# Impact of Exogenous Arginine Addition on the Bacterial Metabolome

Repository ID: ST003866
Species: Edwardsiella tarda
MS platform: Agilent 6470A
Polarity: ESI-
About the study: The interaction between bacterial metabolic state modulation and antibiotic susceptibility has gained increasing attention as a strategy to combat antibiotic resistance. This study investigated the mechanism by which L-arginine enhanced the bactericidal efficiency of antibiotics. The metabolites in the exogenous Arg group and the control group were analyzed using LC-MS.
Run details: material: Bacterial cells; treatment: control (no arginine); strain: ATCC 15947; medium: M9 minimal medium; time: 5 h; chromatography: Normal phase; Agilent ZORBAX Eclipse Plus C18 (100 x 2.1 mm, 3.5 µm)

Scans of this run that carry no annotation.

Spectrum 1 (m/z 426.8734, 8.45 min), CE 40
{78.958:0.247 80.962:0.052 140.011:0.065 196.037:0.089 197.040:0.048 198.042:0.059 227.201:0.739 228.205:0.694 229.207:1.000 230.210:0.064}

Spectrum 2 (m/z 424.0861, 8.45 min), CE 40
{78.958:0.127 140.011:0.040 196.037:0.079 227.201:1.000}

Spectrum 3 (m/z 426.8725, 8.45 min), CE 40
{78.958:0.270 80.962:0.054 140.011:0.064 196.037:0.085 197.041:0.051 198.042:0.065 227.201:0.778 228.205:0.734 229.207:1.000 230.210:0.062}

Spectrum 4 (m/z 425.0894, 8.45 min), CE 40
{78.958:0.536 140.011:0.120 152.995:0.031 196.037:0.121 227.201:0.848 228.205:1.000}

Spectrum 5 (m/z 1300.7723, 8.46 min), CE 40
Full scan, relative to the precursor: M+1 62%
{140.010:0.047 196.038:0.072 218.142:0.156 227.175:0.035 227.201:1.000 253.217:0.695 424.180:0.032 424.247:0.825 424.314:0.030 425.254:0.051 450.262:0.592}

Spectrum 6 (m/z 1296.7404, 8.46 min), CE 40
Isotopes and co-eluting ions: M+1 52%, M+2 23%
{140.011:0.045 196.037:0.096 227.201:1.000 228.206:0.033 424.247:0.464 871.484:0.365}

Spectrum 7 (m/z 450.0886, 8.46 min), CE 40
{78.958:0.032 253.218:1.000 254.220:0.038}

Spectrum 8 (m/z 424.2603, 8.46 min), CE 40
{78.958:0.140 140.011:0.044 196.037:0.087 227.202:1.000 228.204:0.040}

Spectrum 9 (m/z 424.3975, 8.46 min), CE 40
{78.958:0.123 140.011:0.042 196.037:0.086 227.202:1.000 228.205:0.048}

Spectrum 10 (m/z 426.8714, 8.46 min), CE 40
{78.958:0.259 80.962:0.055 140.011:0.063 196.037:0.082 197.041:0.054 198.042:0.080 227.201:0.782 228.205:0.748 229.207:1.000 230.210:0.066}

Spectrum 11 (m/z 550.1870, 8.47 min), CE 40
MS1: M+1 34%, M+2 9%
{78.958:1.000 96.968:0.069 99.924:0.157 100.932:0.040 114.948:0.097 115.919:0.129 116.927:0.068 141.959:0.140 150.978:0.046 152.995:0.725 178.883:0.183 179.891:0.245 180.899:0.099 181.907:0.037 196.894:0.349 205.930:0.061 218.824:0.056 218.852:0.066 235.918:0.105 236.925:0.037 253.217:0.362 277.951:0.060 407.220:0.066 473.141:0.056 490.143:0.067 514.168:0.119 532.178:0.082 550.188:0.899}

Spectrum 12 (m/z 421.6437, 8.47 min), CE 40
{65.898:0.032 74.933:0.036 78.958:0.450 96.968:0.060 110.984:0.054 152.995:0.443 167.010:0.075 185.019:0.038 225.185:0.211 227.202:0.165 253.217:1.000 254.221:0.135}

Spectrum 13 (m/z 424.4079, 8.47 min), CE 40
{78.958:0.119 140.011:0.041 196.037:0.081 227.202:1.000 228.205:0.052}

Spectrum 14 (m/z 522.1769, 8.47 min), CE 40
{78.958:0.922 96.969:0.042 97.930:0.117 112.954:0.097 113.925:0.129 114.933:0.046 139.964:0.159 152.995:1.000 175.000:0.044 176.889:0.150 177.897:0.155 178.905:0.090 194.899:0.245 203.938:0.044 220.940:0.058 227.202:0.312 233.924:0.057 253.217:0.335 268.057:0.068 301.898:0.044 381.205:0.087 445.137:0.055 462.132:0.053 486.159:0.164 504.171:0.060 522.179:0.739}

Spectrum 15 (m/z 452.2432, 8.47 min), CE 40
{78.958:0.083 227.201:0.100 253.217:0.612 254.221:0.592 255.224:1.000}

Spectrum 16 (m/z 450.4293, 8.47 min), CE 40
{78.958:0.038 253.218:1.000 254.221:0.097}

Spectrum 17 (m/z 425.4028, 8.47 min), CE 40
{78.958:0.169 140.011:0.053 196.037:0.091 197.041:0.033 227.201:0.424 228.205:1.000 229.207:0.038}

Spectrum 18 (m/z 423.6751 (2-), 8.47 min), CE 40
{78.958:0.097 140.011:0.041 196.037:0.088 227.201:1.000}

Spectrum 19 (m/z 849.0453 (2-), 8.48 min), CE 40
{196.037:0.070 227.201:0.875 424.247:1.000}

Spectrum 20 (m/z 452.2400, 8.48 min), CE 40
{78.958:0.067 227.201:0.090 253.217:0.620 254.221:0.603 255.223:1.000 256.226:0.030}

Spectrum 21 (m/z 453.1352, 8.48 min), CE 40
{78.958:0.112 112.984:0.124 225.186:0.040 227.201:0.056 228.204:0.113 248.959:0.039 253.217:0.353 254.220:1.000 255.223:0.667 256.226:0.648}

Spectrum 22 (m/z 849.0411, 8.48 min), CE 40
{78.958:0.115 140.011:0.044 196.037:0.076 227.201:1.000 424.247:0.986}

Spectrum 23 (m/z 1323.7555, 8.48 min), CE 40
{151.183:0.032 196.038:0.096 227.201:1.000 228.204:0.306 253.217:0.471 254.220:0.198 424.246:0.389 425.251:0.112 435.882:0.037 450.263:0.152 451.268:0.105 462.485:0.032 512.492:0.038 696.426:0.042 871.481:0.064 872.492:0.127 897.495:0.165 898.502:0.321 1229.638:0.042}

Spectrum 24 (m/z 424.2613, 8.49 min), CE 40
{78.958:0.130 140.011:0.042 196.037:0.082 227.201:1.000 228.205:0.047}

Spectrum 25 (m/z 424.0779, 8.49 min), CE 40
{78.958:0.102 140.011:0.038 196.037:0.096 227.201:1.000}

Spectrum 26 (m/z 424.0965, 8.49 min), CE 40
{78.958:0.152 140.011:0.047 196.037:0.082 227.201:1.000}

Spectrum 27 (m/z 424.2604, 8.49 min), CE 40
{78.958:0.116 140.010:0.041 196.037:0.077 227.201:1.000 228.204:0.046}

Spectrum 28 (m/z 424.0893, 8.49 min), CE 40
{78.958:0.126 140.011:0.041 196.037:0.081 227.202:1.000}

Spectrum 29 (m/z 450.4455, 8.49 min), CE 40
{78.958:0.031 253.217:1.000 254.220:0.097}

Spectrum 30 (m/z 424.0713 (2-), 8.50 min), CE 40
{78.958:0.116 140.011:0.043 196.037:0.080 227.201:1.000}

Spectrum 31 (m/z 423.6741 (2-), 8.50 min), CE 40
{78.958:0.083 140.011:0.041 196.037:0.089 227.201:1.000}

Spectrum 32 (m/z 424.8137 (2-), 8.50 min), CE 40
{78.958:0.096 140.011:0.040 196.037:0.091 227.201:1.000 228.205:0.141}

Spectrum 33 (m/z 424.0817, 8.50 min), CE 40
{78.958:0.131 140.011:0.040 196.037:0.080 227.201:1.000}

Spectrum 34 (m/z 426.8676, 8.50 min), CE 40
{78.958:0.259 80.962:0.052 140.011:0.061 196.037:0.084 197.041:0.054 198.042:0.061 227.201:0.797 228.205:0.764 229.207:1.000 230.210:0.066}

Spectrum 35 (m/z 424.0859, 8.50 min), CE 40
{78.958:0.119 140.011:0.039 196.037:0.087 227.202:1.000}

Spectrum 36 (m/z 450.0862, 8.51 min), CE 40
{253.217:1.000}

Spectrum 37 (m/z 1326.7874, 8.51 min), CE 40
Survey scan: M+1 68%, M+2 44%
{140.011:0.035 196.037:0.052 227.201:0.365 253.217:1.000 254.220:0.032 424.246:0.302 450.262:0.740 451.263:0.035}

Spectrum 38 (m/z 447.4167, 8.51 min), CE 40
{68.900:0.098 78.958:0.334 100.898:0.075 146.960:0.243 174.955:0.484 180.898:0.086 210.798:0.095 218.198:1.000 242.943:0.204 253.217:0.129}

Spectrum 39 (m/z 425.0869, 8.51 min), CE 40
{78.958:0.164 140.011:0.066 196.037:0.115 227.201:1.000 228.205:0.601}

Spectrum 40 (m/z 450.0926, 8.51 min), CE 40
{253.217:1.000}

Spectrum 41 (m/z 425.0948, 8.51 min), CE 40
{78.958:0.277 140.011:0.062 196.037:0.119 227.201:1.000 228.205:0.612}

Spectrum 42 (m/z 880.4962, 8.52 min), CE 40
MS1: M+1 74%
{68.954:0.046 78.958:0.084 82.109:0.050 152.995:0.165 204.978:0.045 227.201:1.000 228.208:0.043 411.443:0.049 455.241:0.827}

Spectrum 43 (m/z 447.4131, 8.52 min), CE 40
{56.892:0.151 78.958:0.437 146.960:0.481 151.075:0.170 174.955:1.000 179.070:0.406 224.839:0.205 242.943:0.376 253.216:0.364 282.822:0.139 386.991:0.224 389.038:0.158 426.997:0.182}

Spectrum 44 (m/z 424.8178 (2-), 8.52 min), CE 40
{78.958:0.094 140.011:0.039 196.037:0.095 227.201:1.000 228.204:0.114}

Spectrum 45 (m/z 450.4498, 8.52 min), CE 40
{78.958:0.035 253.217:1.000 254.220:0.043}

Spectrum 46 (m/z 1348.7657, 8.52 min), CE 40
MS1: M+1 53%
{140.011:0.045 196.037:0.052 214.048:0.032 227.201:0.455 253.217:1.000 254.222:0.037 424.245:0.149 450.262:0.362 897.501:0.352 897.697:0.031 923.519:0.182}

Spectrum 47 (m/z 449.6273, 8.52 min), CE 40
{78.958:0.038 253.217:1.000}

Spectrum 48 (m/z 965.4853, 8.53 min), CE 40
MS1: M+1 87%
{78.958:0.195 140.011:0.050 196.038:0.100 214.048:0.065 218.791:0.096 218.812:0.122 218.832:0.043 227.201:0.943 253.217:1.000 254.222:0.048 266.765:0.033 424.247:0.466 450.262:0.466 484.047:0.039 492.236:0.075 518.250:0.081 897.500:0.168}

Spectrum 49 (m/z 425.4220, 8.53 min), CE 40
{78.958:0.173 140.011:0.051 196.037:0.091 197.041:0.031 227.201:0.421 228.205:1.000}

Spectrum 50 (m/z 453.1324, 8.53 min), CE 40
{78.958:0.087 112.984:0.114 227.201:0.034 228.205:0.055 253.217:0.424 254.220:1.000 255.223:0.746 256.226:0.589}

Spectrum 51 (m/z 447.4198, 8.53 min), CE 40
{78.958:0.386 146.960:0.547 171.159:0.124 174.955:1.000 179.071:0.320 218.760:0.234 218.790:0.299 218.809:0.530 218.830:0.339 218.854:0.190 242.943:0.361 251.198:0.137 406.995:0.151}
